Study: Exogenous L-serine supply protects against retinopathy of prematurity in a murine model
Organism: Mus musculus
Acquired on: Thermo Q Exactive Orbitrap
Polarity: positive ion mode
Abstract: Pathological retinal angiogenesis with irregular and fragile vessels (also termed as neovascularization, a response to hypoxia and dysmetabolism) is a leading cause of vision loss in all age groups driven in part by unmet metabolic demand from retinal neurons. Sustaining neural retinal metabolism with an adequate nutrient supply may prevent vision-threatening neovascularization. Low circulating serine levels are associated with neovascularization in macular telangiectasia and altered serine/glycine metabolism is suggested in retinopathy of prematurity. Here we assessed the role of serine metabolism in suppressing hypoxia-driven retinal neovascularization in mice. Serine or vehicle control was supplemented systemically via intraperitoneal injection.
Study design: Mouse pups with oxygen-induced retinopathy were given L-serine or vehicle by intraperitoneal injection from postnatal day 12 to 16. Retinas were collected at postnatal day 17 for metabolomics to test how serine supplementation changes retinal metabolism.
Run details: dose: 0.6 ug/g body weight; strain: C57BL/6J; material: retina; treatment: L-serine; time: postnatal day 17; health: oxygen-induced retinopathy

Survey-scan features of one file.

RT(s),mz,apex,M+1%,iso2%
577,78.3585,8.1e4,-,-
577,69.8937,7.4e4,-,-
577,132.9644,5.8e4,-,-
577,123.0915,3.3e4,-,-
579,281.0474,7.3e4,-,-
579,139.0175,5.9e4,-,-
579,104.1071,4.8e4,-,-
579,139.1186,4.2e4,-,-
580,666.1314,1.8e5,-,-
580,247.1278,1.7e5,-,-
580,240.0526,9.6e4,-,-
580,105.9536,8.1e4,-,-
580,83.0608,7.7e4,-,-
580,258.0633,7.7e4,-,-
580,213.0361,6.1e4,-,-
580,307.0427,6.0e4,-,-
580,688.1132,5.4e4,-,-
580,262.1637,3.6e4,-,-
580,118.0401,2.2e4,-,-
581,126.0217,1.0e5,-,-
581,136.0213,4.4e4,-,-
581,179.0041,4.4e4,-,-
581,250.9868,3.9e4,-,-
581,186.1845,3.0e4,-,-
583,219.0465,5.5e4,-,-
583,141.1382,3.6e4,-,-
583,192.8872,3.1e4,-,-
583,190.0567,2.6e4,-,-
583,279.1176,2.3e4,-,-
584,183.0428,2.1e5,-,-
584,189.0726,9.6e4,-,-
584,205.0244,8.3e4,-,-
584,227.0062,6.8e4,-,-
584,224.1119,5.6e4,-,-
584,332.0740,5.4e4,-,-
584,145.0130,4.8e4,-,-
584,162.0495,4.5e4,-,-
584,280.0450,4.0e4,-,-
584,181.0635,4.0e4,-,-
584,347.2416,3.1e4,-,-
